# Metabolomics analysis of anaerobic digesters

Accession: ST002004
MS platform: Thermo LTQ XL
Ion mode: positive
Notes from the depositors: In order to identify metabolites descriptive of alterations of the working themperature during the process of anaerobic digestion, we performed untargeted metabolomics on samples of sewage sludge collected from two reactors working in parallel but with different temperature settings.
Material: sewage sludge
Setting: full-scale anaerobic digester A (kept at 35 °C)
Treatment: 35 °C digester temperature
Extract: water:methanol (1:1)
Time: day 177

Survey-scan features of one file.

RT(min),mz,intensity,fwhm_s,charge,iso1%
9.28,98.975,1.2e4,10,-,-
9.28,60.057,1.1e4,10,-,-
9.28,379.136,1.0e4,19,-,-
9.30,158.996,8.4e4,30,-,-
9.30,325.073,3.5e4,15,-,-
9.30,234.917,1.2e4,11,-,-
9.30,499.373,1.2e4,22,-,-
9.30,269.101,1.0e4,12,-,-
9.30,208.044,8.1e3,11,-,-
9.31,170.128,9.4e4,33,-,-
9.31,165.109,6.2e4,11,-,-
9.31,180.978,4.7e4,64,-,-
9.31,179.048,3.0e4,25,-,-
9.31,155.087,1.1e4,14,-,-
9.31,198.950,1.0e4,44,-,-
9.31,81.044,8.9e3,8,-,-
9.33,138.938,2.9e4,52,-,-
9.33,104.107,8.5e3,9,-,-
9.34,60.044,3.4e5,3,-,-
9.34,98.975,1.4e4,7,-,-
9.36,81.988,4.7e4,55,-,-
9.36,345.170,1.4e4,19,-,-
9.37,120.966,1.7e5,31,-,-
9.37,117.113,6.5e4,7,-,-
9.37,326.067,3.2e4,20,-,-
9.37,158.012,3.0e4,73,-,-
9.37,204.141,2.5e4,38,-,-
9.37,241.050,1.2e4,26,-,-
9.37,200.027,1.2e4,10,-,-
9.37,217.004,1.0e4,21,-,-
9.37,222.152,8.5e3,17,-,-
9.37,171.132,7.8e3,13,-,-
9.37,335.110,7.4e3,11,-,-
9.39,348.053,1.9e4,20,-,-
9.39,286.099,9.9e3,13,-,-
9.39,286.098,9.5e3,14,-,-
9.39,419.276,7.6e3,8,-,-
9.40,354.941,1.8e4,39,-,-
9.42,64.015,3.7e5,5,1,2
9.42,278.955,3.1e4,54,-,-
9.42,330.042,2.5e4,29,-,-
9.42,384.082,2.4e4,39,-,-
9.42,222.005,2.1e4,29,-,-
9.42,104.107,1.4e4,15,-,-
9.42,124.087,9.7e3,10,-,-
9.42,277.105,8.9e3,8,-,-
9.43,196.952,1.3e5,54,-,-
9.43,165.109,6.7e4,6,-,-
9.43,218.033,5.1e4,48,-,-
9.43,256.973,2.7e4,53,-,-
9.43,338.967,1.5e4,19,-,-
9.43,270.093,7.7e3,16,-,-
9.43,568.332,7.4e3,19,-,-
9.45,164.107,3.6e4,11,-,-
9.45,112.895,2.9e4,23,-,-
9.45,260.044,2.0e4,56,-,-
9.45,114.091,1.3e4,13,-,-
9.45,200.018,9.3e3,17,-,-
9.45,200.027,8.5e3,7,-,-
9.46,64.015,4.1e5,6,1,2
9.46,201.026,3.8e4,63,-,-
9.46,286.107,2.8e4,15,-,-
9.46,479.276,2.7e4,61,-,-
9.46,218.943,1.7e4,15,-,-
9.46,105.042,1.6e4,38,-,-
9.46,98.975,1.2e4,15,-,-
9.46,114.091,9.9e3,10,-,-
9.48,158.996,1.0e5,36,-,-
9.48,60.057,1.0e4,9,-,-
9.48,324.992,9.7e3,20,-,-
9.48,406.202,8.1e3,4,-,-
9.48,423.162,7.3e3,8,-,-
9.49,268.103,2.1e4,7,-,-
9.49,362.026,9.9e3,20,-,-
9.51,256.964,1.7e4,34,-,-
9.51,289.113,1.5e4,23,-,-
9.51,219.134,1.3e4,17,-,-
9.51,237.090,9.7e3,19,-,-
9.51,382.028,9.5e3,34,-,-
9.52,287.036,3.9e4,19,-,-
9.52,132.101,1.4e4,19,-,-
9.52,122.964,9.2e3,24,-,-
9.52,207.159,7.5e3,43,-,-
9.54,523.302,3.2e4,82,-,-
9.54,435.251,1.7e4,35,-,-
9.54,304.063,1.3e4,13,-,-
9.54,321.130,8.3e3,12,-,-
9.54,286.129,7.6e3,13,-,-
9.55,60.044,4.1e5,6,-,-
9.55,165.109,8.9e4,7,-,-
9.55,334.074,1.2e4,18,-,-
9.55,158.985,1.2e4,21,-,-
9.55,315.031,1.1e4,22,-,-
9.55,269.100,1.0e4,13,-,-
9.55,83.060,9.1e3,15,-,-
9.57,120.966,1.7e5,30,-,-
9.57,74.096,1.4e5,32,-,-
9.57,325.073,5.1e4,18,-,-
9.57,104.992,4.3e4,57,-,-
9.57,240.999,2.0e4,49,-,-
9.57,96.921,1.1e4,26,-,-
9.57,214.084,9.9e3,23,-,-
9.57,141.005,8.5e3,21,-,-
9.58,136.940,3.8e5,24,-,-
9.58,118.086,1.8e5,21,-,-
9.58,286.121,3.0e4,26,-,-
9.58,430.302,1.8e4,13,-,-
9.58,79.988,1.6e4,6,-,-
9.58,324.063,1.2e4,6,-,-
9.60,77.071,9.4e3,25,-,-
9.60,223.074,9.3e3,28,-,-
9.61,60.044,3.5e5,4,-,-
9.61,286.106,2.8e4,11,-,-
9.61,611.354,1.3e4,55,-,-
9.61,145.108,1.1e4,6,-,-
9.61,346.051,1.1e4,29,-,-
9.61,262.981,1.1e4,35,-,-
9.61,284.085,1.0e4,31,-,-
9.63,286.101,1.1e4,17,-,-
9.63,220.075,9.7e3,20,-,-
9.66,203.139,1.6e4,17,-,-
9.66,98.975,1.3e4,21,-,-
9.66,378.321,1.0e4,30,-,-
9.66,165.116,7.8e3,18,-,-
9.67,219.017,9.5e4,60,-,-
9.67,567.328,2.2e4,17,-,-
9.67,151.096,1.0e4,12,-,-
9.67,183.047,9.3e3,22,-,-
9.69,325.073,5.8e4,18,1,26
9.69,316.985,2.2e4,13,-,-
9.69,309.098,2.0e4,28,-,-
9.69,324.076,1.3e4,20,-,-
9.69,310.092,1.3e4,34,-,-
9.72,118.086,3.5e5,5,-,-
9.72,343.003,3.3e4,15,-,-
9.72,105.042,1.8e4,7,-,-
9.72,104.107,1.6e4,25,-,-
9.73,326.067,4.0e4,21,-,-
9.73,370.014,3.8e4,15,-,-
9.73,286.128,1.2e4,9,-,-
9.73,200.026,1.0e4,10,-,-
9.73,334.074,7.6e3,6,-,-
9.75,88.075,9.1e4,64,-,-
9.75,316.063,4.8e4,13,-,-
9.75,164.107,4.3e4,7,-,-
9.75,286.107,3.2e4,9,-,-
9.75,370.295,9.3e3,42,-,-
9.76,349.084,4.1e4,16,-,-
9.76,334.054,2.5e4,15,-,-
9.76,307.043,1.3e4,17,-,-
9.76,96.922,1.1e4,13,-,-
9.76,254.157,1.1e4,31,-,-
9.78,333.061,2.8e4,17,-,-
9.78,286.097,1.5e4,9,-,-
9.78,268.099,1.5e4,7,-,-
9.78,354.019,1.0e4,8,-,-
9.78,104.107,8.4e3,7,-,-
9.79,322.074,8.4e4,15,1,11
9.79,326.067,4.0e4,10,-,-
9.79,164.103,1.5e4,7,-,-
9.79,306.050,1.4e4,12,-,-
9.79,590.426,1.1e4,10,-,-
9.79,60.349,9.2e3,84,-,-
9.81,178.125,4.3e4,34,-,-
9.81,354.040,2.0e4,15,-,-
9.81,105.042,1.2e4,9,-,-
9.82,332.058,3.8e5,16,-,-
9.82,286.126,1.5e4,17,-,-
9.82,117.113,1.3e4,9,-,-
9.82,189.123,1.3e4,9,-,-
9.82,79.991,1.0e4,12,-,-
9.82,262.981,8.0e3,4,-,-
9.83,60.044,4.1e5,9,-,-
9.83,308.096,2.8e5,37,-,-
9.83,144.982,1.5e4,16,-,-
9.83,593.201,1.4e4,19,-,-
9.83,289.113,1.4e4,21,-,-
9.83,164.101,1.1e4,23,-,-
9.83,222.152,1.0e4,28,-,-
9.83,327.029,9.8e3,15,-,-
9.83,338.967,8.1e3,10,-,-
9.85,419.276,1.0e4,15,-,-
9.85,324.063,7.9e3,5,-,-
9.86,224.070,4.6e4,16,-,-
9.86,299.036,2.0e4,13,-,-
9.86,105.042,1.0e4,5,-,-
9.86,234.917,9.2e3,27,-,-
9.86,267.172,8.0e3,18,-,-
9.88,305.047,1.3e5,16,-,-
9.88,326.068,3.8e4,5,-,-
9.88,609.176,2.2e4,18,-,-
9.88,79.990,1.0e4,5,-,-
9.88,183.047,9.1e3,6,-,-
9.89,123.091,2.1e5,7,-,-
9.89,165.109,1.7e5,21,-,-
9.89,197.059,3.0e4,10,-,-
9.89,178.125,2.5e4,5,-,-
9.89,156.042,1.7e4,14,-,-
9.89,98.975,9.0e3,5,-,-
9.91,263.178,7.1e4,4,-,-
9.91,281.189,6.0e4,4,-,-
9.91,212.086,1.9e4,36,-,-
9.91,378.979,1.6e4,4,-,-
9.92,449.217,5.6e4,3,-,-
9.92,101.071,5.3e4,4,-,-
9.94,242.088,1.1e4,8,-,-
9.94,330.151,1.1e4,4,-,-
9.95,146.093,2.2e4,9,-,-
9.95,401.036,1.5e4,31,-,-
9.95,150.094,1.3e4,13,-,-
9.95,590.425,1.2e4,5,-,-
9.97,303.059,1.5e5,12,1,33
9.97,286.099,1.3e4,23,-,-
9.98,320.088,1.3e5,7,1,34
9.98,303.088,5.2e4,16,-,-
9.98,307.059,3.2e4,17,-,-
9.98,458.347,2.4e4,19,-,-
9.98,81.044,7.5e3,9,-,-
10.00,268.097,5.2e4,7,-,-
10.00,361.121,2.1e4,22,-,-
10.00,370.295,1.8e4,14,-,-
10.00,613.641,1.7e4,7,-,-
10.00,301.847,1.1e4,11,-,-
10.00,146.095,1.1e4,7,-,-
10.01,605.128,3.6e5,13,1,16
10.01,304.064,8.6e4,11,-,-
10.01,622.657,1.7e4,5,-,-
10.01,324.086,1.5e4,12,-,-
10.01,82.096,1.2e4,11,-,-
10.01,304.296,9.8e3,16,-,-
10.03,630.668,2.7e4,10,-,-
10.04,303.060,2.3e5,12,-,-
10.04,303.047,4.5e4,16,-,-
10.04,303.090,3.5e4,20,-,-
10.04,303.037,3.2e4,10,-,-
10.04,320.120,1.8e4,6,-,-
10.04,614.141,1.7e4,5,-,-
10.04,286.128,1.4e4,20,-,-
10.06,303.073,2.5e5,13,-,-
10.06,303.080,7.6e4,9,-,-
10.06,320.106,3.5e4,7,-,-
10.06,320.080,2.2e4,4,-,-
10.07,320.101,1.4e5,11,-,-
10.07,320.086,9.7e4,11,-,-
10.07,303.044,3.7e4,17,-,-
10.07,625.154,1.8e4,7,-,-
10.07,364.091,1.7e4,57,-,-
10.07,194.620,9.8e3,28,-,-
10.09,303.103,2.4e4,16,-,-
10.09,303.034,2.4e4,17,-,-
10.09,303.033,1.8e4,8,-,-
10.09,306.075,1.3e4,14,-,-
10.10,362.105,1.6e4,13,-,-
10.10,189.123,1.1e4,11,-,-
10.12,303.095,2.8e4,18,-,-
10.12,546.400,2.5e4,7,-,-
10.12,414.321,1.9e4,26,-,-
10.13,286.119,4.7e4,22,-,-
10.13,321.090,3.6e4,16,-,-
10.13,242.087,1.5e4,20,-,-
10.13,320.123,1.4e4,13,-,-
10.15,288.117,3.3e4,11,-,-
10.15,502.373,2.5e4,24,-,-
10.15,391.284,1.0e4,5,-,-
10.15,269.097,1.0e4,9,-,-
10.16,303.085,8.3e4,16,-,-
10.16,289.113,2.0e4,11,-,-
10.17,303.053,7.1e4,17,-,-
10.17,288.118,2.8e4,17,-,-
10.17,279.159,1.8e4,10,-,-
10.17,305.056,1.0e4,5,-,-
10.19,370.295,2.3e4,8,-,-
10.19,320.115,1.7e4,17,-,-
10.19,286.126,1.4e4,20,-,-
10.19,286.132,1.2e4,7,-,-
10.19,144.982,8.8e3,8,-,-
10.20,286.107,4.6e4,16,-,-
10.20,503.376,1.2e4,10,-,-
10.22,643.084,2.2e4,19,-,-
10.22,330.151,1.7e4,16,-,-
10.23,150.094,1.5e4,22,-,-
10.23,303.103,1.5e4,7,-,-
10.23,195.122,9.8e3,15,-,-
10.25,570.163,3.8e4,19,-,-
10.25,164.103,2.6e4,13,-,-
10.25,567.329,9.8e3,5,-,-
10.26,165.113,3.5e5,16,1,4
10.26,268.103,7.4e4,30,-,-
10.26,286.107,4.0e4,9,-,-
10.26,268.098,3.9e4,16,-,-
10.26,151.096,1.2e4,12,-,-
10.26,391.225,1.0e4,7,-,-
10.26,285.973,8.6e3,12,-,-
10.28,165.109,2.6e5,9,1,6
10.28,164.106,6.5e4,6,-,-
10.28,286.122,3.1e4,13,-,-
10.28,320.104,2.2e4,9,-,-
10.28,146.099,1.8e4,13,-,-
10.28,164.099,1.6e4,4,-,-
10.29,325.072,3.6e4,6,-,-
10.29,197.059,2.9e4,22,-,-
10.31,164.113,6.0e4,15,-,-
10.31,101.071,4.8e4,17,-,-
10.31,571.221,1.3e4,5,-,-
10.31,222.112,1.2e4,17,-,-
10.31,164.097,1.1e4,11,-,-
10.32,341.024,3.8e5,24,1,8
10.32,201.026,1.9e4,19,-,-
10.32,286.099,1.7e4,16,-,-
10.32,199.039,1.6e4,18,-,-
10.32,286.129,1.5e4,9,-,-
10.32,553.208,8.8e3,7,-,-
10.34,166.106,1.5e5,15,1,8
10.34,219.017,4.8e4,11,-,-
10.34,246.206,3.5e4,12,-,-
10.34,218.033,2.3e4,9,-,-
10.34,382.041,2.0e4,32,-,-
10.34,194.117,1.2e4,12,-,-
10.34,344.175,1.2e4,6,-,-
10.34,270.093,1.1e4,15,-,-
10.34,260.044,1.0e4,12,-,-
10.34,590.424,9.8e3,7,-,-
10.35,192.141,6.4e4,15,-,-
10.35,281.189,4.4e4,7,-,-
10.35,226.122,2.6e4,11,-,-
10.35,204.141,1.5e4,18,-,-
10.35,479.275,1.3e4,14,-,-
10.35,451.212,1.2e4,4,-,-
10.35,266.157,8.9e3,7,-,-
10.37,64.015,4.2e5,6,-,-
10.37,165.109,2.4e5,5,-,-
10.37,123.091,1.8e5,13,-,-
10.37,449.216,1.1e5,8,-,-
10.37,263.178,7.0e4,7,-,-
10.37,181.028,6.2e4,14,-,-
10.37,158.996,3.4e4,15,-,-
10.37,286.106,2.1e4,5,-,-
10.37,378.979,1.9e4,12,-,-
10.37,331.171,1.5e4,5,-,-
10.37,289.113,1.3e4,7,-,-
10.38,60.044,4.2e5,14,-,-
10.38,176.139,2.1e5,7,1,6
10.38,140.001,8.7e4,14,-,-
10.38,274.274,2.0e4,23,-,-
10.38,288.117,1.9e4,8,-,-
10.38,567.329,1.4e4,6,-,-
10.40,104.992,1.0e5,4,-,-
10.40,277.052,3.5e4,17,-,-
10.40,178.125,3.1e4,15,-,-
10.40,196.952,2.2e4,8,-,-
10.40,146.093,2.2e4,18,-,-
10.40,158.012,2.1e4,4,-,-
10.40,286.099,1.8e4,7,-,-
10.40,305.087,1.7e4,3,-,-
10.40,286.095,1.3e4,11,-,-
10.41,136.940,6.5e4,10,-,-
10.41,303.061,4.3e4,5,-,-
10.41,81.988,2.7e4,16,-,-
10.41,609.175,2.6e4,10,-,-
10.41,297.159,1.6e4,6,-,-
10.43,363.006,6.0e4,6,-,-
10.43,170.128,3.0e4,13,-,-
10.43,343.023,1.4e4,8,-,-
10.43,218.943,1.2e4,5,-,-
10.44,186.995,3.9e5,3,-,-
10.44,546.193,2.2e4,6,-,-
10.44,419.277,2.1e4,21,-,-
10.46,277.062,1.6e5,7,-,-
10.46,593.202,1.3e5,6,1,20
10.46,375.251,2.6e4,4,-,-
10.46,122.964,2.3e4,11,-,-
10.46,212.087,2.1e4,16,-,-
10.46,278.955,1.6e4,6,-,-
10.46,563.148,1.5e4,6,-,-
10.46,153.063,1.2e4,5,-,-
10.46,217.105,1.1e4,4,-,-
10.47,240.109,3.5e5,3,-,-
10.47,140.068,2.3e5,5,-,-
10.47,347.032,1.9e5,11,-,-
10.47,568.175,3.9e4,5,-,-
10.47,156.042,2.7e4,4,-,-
10.47,463.303,2.5e4,8,-,-
10.48,590.158,2.4e4,7,-,-
10.50,241.102,2.0e5,12,-,-
10.50,299.044,1.1e5,9,-,-
10.50,369.014,6.8e4,17,-,-
10.50,331.081,4.7e4,16,-,-
10.50,381.047,3.5e4,7,-,-
10.50,450.650,2.2e4,5,-,-
10.50,541.165,1.8e4,7,-,-
10.50,406.073,1.8e4,4,-,-
10.51,310.099,2.9e4,7,-,-
10.51,349.027,1.6e4,6,-,-
10.51,238.999,1.5e4,7,-,-
10.51,165.109,1.4e4,8,-,-
10.53,239.113,5.4e4,13,-,-
10.53,341.029,2.1e4,13,-,-
10.53,239.119,2.0e4,10,-,-
10.53,204.967,1.8e4,4,-,-
10.53,180.987,1.7e4,8,-,-
